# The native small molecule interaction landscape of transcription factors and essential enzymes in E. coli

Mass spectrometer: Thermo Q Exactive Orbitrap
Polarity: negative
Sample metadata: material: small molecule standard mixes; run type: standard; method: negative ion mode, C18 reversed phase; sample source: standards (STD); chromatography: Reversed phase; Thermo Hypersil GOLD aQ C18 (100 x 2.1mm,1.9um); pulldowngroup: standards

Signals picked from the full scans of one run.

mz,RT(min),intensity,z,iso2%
280.014,2.02,1.3e4,-,-
381.977,2.02,1.2e4,-,-
353.982,2.02,1.2e4,-,-
215.023,2.02,1.2e4,-,-
336.853,2.02,8.0e3,-,-
442.792,2.02,7.5e3,-,-
198.954,2.02,7.1e3,-,-
582.788,2.02,6.8e3,-,-
476.796,2.02,6.7e3,-,-
269.212,2.02,6.2e3,-,-
350.904,2.02,5.3e3,-,-
252.019,2.04,3.1e4,-,-
326.099,2.04,2.0e4,-,-
228.931,2.04,9.0e3,-,-
554.791,2.04,8.0e3,-,-
226.961,2.04,6.2e3,-,-
181.966,2.04,6.1e3,-,-
554.739,2.04,5.9e3,-,-
316.987,2.04,5.9e3,-,-
367.882,2.06,6.1e3,-,-
284.909,2.06,6.0e3,-,-
316.898,2.08,7.3e3,-,-
460.818,2.08,7.2e3,-,-
212.937,2.08,7.0e3,-,-
372.976,2.08,5.5e3,-,-
456.787,2.10,9.2e3,-,-
272.024,2.10,8.2e3,-,-
318.030,2.11,2.3e4,-,-
172.076,2.11,1.6e4,-,-
447.988,2.11,7.3e3,-,-
298.991,2.13,3.1e4,-,-
484.906,2.13,9.0e3,-,-
216.606,2.13,9.0e3,-,-
283.065,2.13,7.0e3,-,-
191.107,2.13,6.3e3,-,-
221.013,2.15,7.8e4,-,-
322.976,2.15,3.8e4,-,-
279.036,2.15,3.3e4,-,-
508.924,2.15,1.6e4,-,-
480.929,2.15,1.6e4,-,-
235.029,2.15,1.5e4,-,-
326.986,2.15,1.3e4,-,-
238.979,2.15,1.2e4,-,-
306.999,2.15,9.7e3,-,-
452.934,2.15,9.4e3,-,-
396.944,2.15,7.8e3,-,-
436.956,2.15,7.5e3,-,-
365.902,2.15,7.1e3,-,-
378.966,2.17,8.3e4,1,-
350.971,2.17,6.2e4,-,-
424.972,2.17,2.6e4,-,-
362.989,2.17,2.1e4,-,-
334.994,2.17,1.5e4,-,-
308.997,2.17,1.4e4,-,-
352.967,2.17,1.2e4,-,-
329.019,2.17,9.8e3,-,-
370.849,2.17,8.7e3,-,-
372.846,2.17,8.6e3,-,-
492.947,2.17,8.0e3,-,-
284.268,2.17,7.7e3,-,-
512.900,2.17,7.6e3,-,-
542.808,2.17,7.6e3,-,-
154.946,2.19,5.0e4,-,-
596.750,2.19,1.2e4,-,-
472.821,2.19,1.1e4,-,-
480.807,2.19,8.1e3,-,-
286.865,2.19,7.8e3,-,-
314.901,2.19,7.7e3,-,-
234.077,2.21,1.5e4,-,-
486.783,2.21,8.1e3,-,-
392.809,2.22,7.4e3,-,-
261.088,2.24,1.4e4,-,-
400.870,2.24,1.2e4,-,-
666.707,2.24,7.5e3,-,-
352.848,2.24,7.1e3,-,-
168.948,2.26,4.2e4,-,-
315.051,2.28,1.3e4,-,-
178.998,2.30,4.7e4,-,-
200.071,2.30,3.1e4,-,-
286.084,2.30,2.0e4,-,-
236.092,2.30,1.8e4,-,-
320.045,2.30,1.7e4,-,-
474.798,2.30,1.1e4,-,-
526.831,2.30,9.5e3,-,-
406.892,2.30,9.0e3,-,-
169.086,2.30,7.8e3,-,-
398.870,2.30,7.1e3,-,-
326.100,2.32,4.3e4,-,-
302.035,2.32,2.3e4,-,-
226.902,2.32,1.1e4,-,-
342.896,2.32,8.3e3,-,-
480.808,2.34,9.7e3,-,-
452.778,2.34,7.8e3,-,-
235.948,2.34,7.1e3,-,-
270.867,2.35,1.4e4,-,-
372.875,2.35,1.1e4,-,-
582.736,2.35,1.1e4,-,-
222.930,2.35,1.1e4,-,-
305.879,2.35,9.1e3,-,-
430.822,2.35,9.0e3,-,-
384.874,2.35,8.9e3,-,-
317.124,2.35,8.4e3,-,-
296.884,2.35,8.3e3,-,-
200.936,2.35,8.0e3,-,-
236.096,2.37,7.7e4,-,-
162.019,2.37,3.7e4,-,-
232.061,2.37,1.8e4,-,-
542.807,2.37,1.0e4,-,-
317.161,2.37,9.7e3,-,-
383.860,2.37,9.5e3,-,-
554.740,2.37,9.4e3,-,-
390.813,2.37,8.9e3,-,-
298.890,2.37,8.8e3,-,-
528.773,2.37,8.8e3,-,-
277.119,2.39,3.4e4,-,-
308.907,2.39,1.9e4,-,-
454.811,2.39,1.6e4,-,-
298.943,2.39,1.4e4,-,-
482.805,2.39,1.0e4,-,-
493.792,2.39,9.9e3,-,-
526.797,2.39,9.6e3,-,-
484.837,2.39,9.3e3,-,-
344.982,2.39,7.9e3,-,-
420.804,2.41,1.2e4,-,-
446.803,2.43,1.5e4,-,-
426.815,2.43,1.0e4,-,-
155.107,2.43,1.0e4,-,-
696.718,2.43,1.0e4,-,-
304.880,2.43,9.4e3,-,-
272.959,2.43,7.9e3,-,-
328.865,2.45,2.1e4,-,-
285.888,2.45,1.2e4,-,-
398.870,2.45,8.2e3,-,-
327.088,2.46,6.2e4,-,-
199.097,2.46,3.3e4,-,-
582.789,2.46,1.1e4,-,-
514.778,2.46,1.1e4,-,-
220.061,2.48,2.0e4,-,-
304.014,2.48,1.6e4,-,-
388.831,2.48,1.3e4,-,-
594.807,2.48,1.1e4,-,-
374.222,2.50,2.4e4,-,-
250.928,2.50,1.5e4,-,-
370.875,2.50,1.3e4,-,-
263.911,2.50,1.2e4,-,-
357.138,2.50,1.2e4,-,-
666.708,2.50,1.0e4,-,-
269.025,2.50,9.8e3,-,-
385.047,2.52,1.1e5,-,-
241.073,2.52,1.0e5,-,-
373.047,2.52,9.1e4,-,-
589.042,2.52,8.7e4,-,-
505.089,2.52,6.8e4,-,-
543.036,2.52,6.6e4,-,-
443.106,2.52,5.1e4,-,-
515.041,2.52,4.6e4,-,-
256.086,2.52,4.4e4,-,-
489.111,2.52,3.7e4,-,-
527.057,2.52,3.7e4,-,-
397.102,2.52,3.2e4,-,-
313.036,2.52,3.0e4,-,-
257.103,2.52,2.0e4,-,-
218.031,2.52,1.5e4,-,-
626.725,2.52,9.8e3,-,-
204.066,2.54,8.5e4,1,-
246.908,2.54,3.8e4,-,-
272.924,2.54,3.0e4,-,-
288.019,2.54,2.4e4,-,-
412.817,2.54,1.2e4,-,-
446.871,2.54,1.0e4,-,-
486.781,2.54,9.8e3,-,-
255.030,2.56,4.5e4,-,-
501.113,2.56,1.8e4,-,-
400.825,2.56,1.3e4,-,-
314.886,2.56,1.3e4,-,-
351.891,2.56,1.2e4,-,-
254.919,2.56,1.1e4,-,-
228.915,2.58,2.4e4,-,-
298.875,2.58,1.8e4,-,-
158.060,2.58,1.5e4,-,-
512.799,2.58,1.1e4,-,-
339.920,2.58,1.0e4,-,-
396.839,2.59,2.1e4,-,-
166.934,2.59,1.4e4,-,-
250.927,2.59,1.1e4,-,-
273.041,2.61,5.9e4,-,-
414.831,2.61,4.8e4,-,-
524.834,2.61,1.5e4,-,-
356.897,2.61,1.2e4,-,-
402.917,2.61,1.1e4,-,-
252.073,2.63,1.2e4,-,-
296.867,2.63,1.2e4,-,-
245.045,2.65,2.1e4,-,-
410.822,2.65,2.0e4,-,-
254.897,2.65,2.0e4,-,-
167.070,2.65,1.7e4,-,-
504.790,2.65,1.3e4,-,-
302.884,2.65,1.3e4,-,-
196.920,2.65,1.1e4,-,-
224.906,2.67,5.3e4,-,-
382.141,2.67,2.3e4,-,-
395.161,2.67,2.2e4,-,-
161.947,2.67,1.5e4,-,-
212.896,2.67,1.4e4,-,-
454.827,2.67,1.4e4,-,-
284.910,2.67,1.3e4,-,-
596.750,2.67,1.2e4,-,-
380.860,2.67,1.1e4,-,-
367.882,2.67,9.3e3,-,-
263.104,2.69,4.1e4,-,-
264.941,2.69,1.8e4,-,-
208.928,2.69,1.5e4,-,-
314.860,2.69,1.3e4,-,-
283.065,2.69,9.8e3,-,-
372.830,2.70,1.2e4,-,-
418.808,2.70,1.2e4,-,-
654.720,2.70,1.1e4,-,-
213.149,2.70,1.1e4,-,-
380.897,2.70,1.1e4,-,-
159.044,2.72,3.1e4,-,-
358.874,2.72,2.1e4,-,-
173.081,2.74,5.4e4,-,-
176.956,2.74,3.6e4,-,-
312.890,2.74,3.0e4,-,-
386.835,2.74,2.9e4,-,-
501.113,2.74,2.1e4,-,-
275.150,2.74,1.9e4,-,-
197.943,2.74,1.9e4,-,-
372.856,2.74,1.8e4,-,-
190.918,2.74,1.7e4,-,-
227.092,2.74,1.4e4,-,-
272.959,2.74,1.3e4,-,-
380.843,2.74,1.3e4,-,-
344.835,2.74,1.3e4,-,-
174.894,2.74,1.2e4,-,-
324.939,2.74,1.2e4,-,-
228.931,2.74,1.2e4,-,-
398.871,2.74,1.2e4,-,-
312.905,2.74,1.2e4,-,-
291.938,2.74,1.2e4,-,-
250.913,2.74,1.1e4,-,-
296.945,2.74,1.0e4,-,-
204.951,2.76,1.1e5,-,-
294.897,2.76,1.1e5,-,-
419.956,2.76,9.5e4,-,-
178.954,2.76,9.1e4,-,-
256.910,2.76,8.1e4,-,-
252.901,2.76,7.7e4,-,-
182.963,2.76,7.2e4,-,-
335.972,2.76,6.7e4,-,-
243.993,2.76,6.4e4,-,-
164.939,2.76,6.3e4,-,-
364.848,2.76,5.9e4,-,-
180.965,2.76,5.7e4,-,-
274.021,2.76,5.6e4,-,-
296.893,2.76,5.5e4,-,-
183.102,2.76,5.5e4,-,-
215.998,2.76,4.9e4,-,-
326.870,2.76,4.7e4,-,-
210.900,2.76,3.8e4,-,-
157.086,2.76,3.5e4,-,-
259.119,2.76,3.2e4,-,-
339.981,2.76,2.7e4,-,-
375.984,2.76,2.7e4,-,-
349.987,2.76,2.6e4,-,-
403.979,2.76,2.5e4,-,-
336.853,2.76,2.5e4,-,-
321.992,2.76,2.4e4,-,-
252.923,2.76,2.4e4,-,-
218.913,2.76,2.3e4,-,-
271.119,2.76,2.2e4,-,-
307.977,2.76,2.2e4,-,-
234.008,2.76,2.1e4,-,-
303.051,2.76,2.1e4,-,-
437.935,2.76,2.1e4,-,-
159.102,2.76,1.7e4,-,-
259.155,2.76,1.7e4,-,-
496.785,2.76,1.6e4,-,-
470.788,2.76,1.6e4,-,-
301.092,2.76,1.5e4,-,-
351.990,2.76,1.4e4,-,-
214.948,2.76,1.3e4,-,-
182.988,2.78,8.5e4,-,-
466.793,2.78,1.6e4,-,-
370.859,2.78,1.4e4,-,-
236.906,2.78,1.4e4,-,-
224.922,2.80,3.6e4,-,-
172.076,2.81,7.2e4,-,-
300.019,2.81,5.7e4,-,-
190.087,2.81,5.4e4,-,-
266.902,2.81,3.2e4,-,-
406.863,2.81,2.8e4,-,-
319.033,2.81,2.0e4,-,-
330.879,2.81,1.8e4,-,-
347.136,2.83,5.3e4,-,-
356.860,2.83,3.8e4,-,-
238.922,2.83,3.6e4,-,-
447.988,2.83,3.3e4,-,-
371.154,2.83,1.9e4,-,-
205.952,2.83,1.4e4,-,-
198.939,2.85,2.7e4,-,-
347.171,2.85,2.1e4,-,-
360.976,2.87,1.0e5,-,-
217.039,2.87,9.8e4,-,-
315.066,2.87,9.7e4,-,-
269.062,2.87,8.1e4,-,-
345.094,2.87,6.5e4,-,-
280.918,2.87,5.1e4,-,-
211.024,2.87,4.3e4,-,-
229.098,2.87,3.9e4,-,-
287.071,2.87,3.9e4,-,-
219.027,2.87,3.6e4,-,-
276.992,2.87,3.6e4,-,-
498.783,2.87,3.5e4,-,-
462.939,2.87,3.2e4,-,-
317.004,2.87,3.2e4,-,-
434.944,2.87,3.1e4,-,-
570.769,2.87,2.6e4,-,-
174.055,2.87,2.4e4,-,-
556.806,2.87,2.2e4,-,-
654.720,2.87,2.1e4,-,-
179.034,2.89,6.1e4,-,-
273.134,2.89,5.2e4,-,-
300.099,2.89,5.0e4,-,-
381.145,2.89,4.3e4,-,-
345.155,2.89,2.9e4,-,-
285.040,2.89,2.5e4,-,-
172.105,2.89,2.4e4,-,-
311.132,2.89,2.3e4,-,-
346.856,2.89,2.1e4,-,-
301.061,2.89,2.1e4,-,-
266.939,2.89,2.1e4,-,-
229.108,2.89,2.1e4,-,-
708.736,2.89,1.9e4,-,-
217.108,2.89,1.8e4,-,-
178.998,2.89,1.7e4,-,-
626.724,2.89,1.6e4,-,-
359.171,2.89,1.4e4,-,-
327.087,2.90,7.0e4,-,-
494.789,2.90,2.8e4,-,-
267.030,2.90,2.7e4,-,-
213.113,2.90,2.4e4,-,-
332.114,2.92,4.3e4,-,-
408.839,2.92,2.9e4,-,-
307.916,2.92,1.9e4,-,-
482.805,2.92,1.8e4,-,-
244.971,2.92,1.7e4,-,-
431.992,2.94,4.8e4,-,-
174.091,2.94,4.8e4,-,-
292.936,2.94,3.2e4,-,-
403.997,2.94,2.6e4,-,-
200.071,2.94,2.6e4,-,-
274.039,2.94,2.4e4,-,-
213.186,2.94,1.9e4,-,-
268.993,2.94,1.6e4,-,-
196.920,2.94,1.4e4,-,-
260.039,2.95,1.0e5,-,-
424.836,2.95,5.7e4,-,-
226.050,2.95,4.3e4,-,-
394.844,2.95,3.5e4,-,-
282.892,2.95,3.0e4,-,-
350.869,2.95,2.3e4,-,-
210.905,2.95,2.2e4,-,-
282.914,2.95,2.2e4,-,-
427.848,2.95,1.9e4,-,-
568.755,2.95,1.7e4,-,-
340.858,2.95,1.6e4,-,-
524.761,2.95,1.5e4,-,-
487.306,2.97,9.6e4,-,-
190.972,2.97,4.2e4,-,-
150.937,2.97,4.1e4,-,-
560.845,2.97,3.5e4,-,-
206.082,2.97,3.1e4,-,-
489.302,2.97,2.8e4,-,-
328.945,2.97,2.6e4,-,-
233.154,2.97,2.0e4,-,-
696.716,2.97,1.8e4,-,-
398.855,2.97,1.7e4,-,-
240.933,2.97,1.5e4,-,-
430.878,2.97,1.5e4,-,-
342.925,2.99,5.8e4,-,-
166.937,2.99,3.0e4,-,-
484.900,2.99,2.2e4,-,-
368.957,2.99,2.0e4,-,-
418.875,2.99,1.7e4,-,-
222.925,3.01,1.1e5,-,-
445.188,3.01,5.9e4,-,-
167.050,3.01,5.1e4,-,-
528.872,3.01,4.6e4,-,-
312.127,3.01,4.0e4,-,-
261.134,3.01,3.8e4,-,-
407.192,3.01,3.8e4,-,-
338.887,3.01,3.7e4,-,-
482.822,3.01,2.3e4,-,-
507.827,3.01,2.3e4,-,-
540.760,3.01,2.1e4,-,-
524.782,3.01,1.9e4,-,-
468.808,3.01,1.9e4,-,-
226.033,3.02,9.0e4,-,-
156.081,3.02,8.1e4,-,-
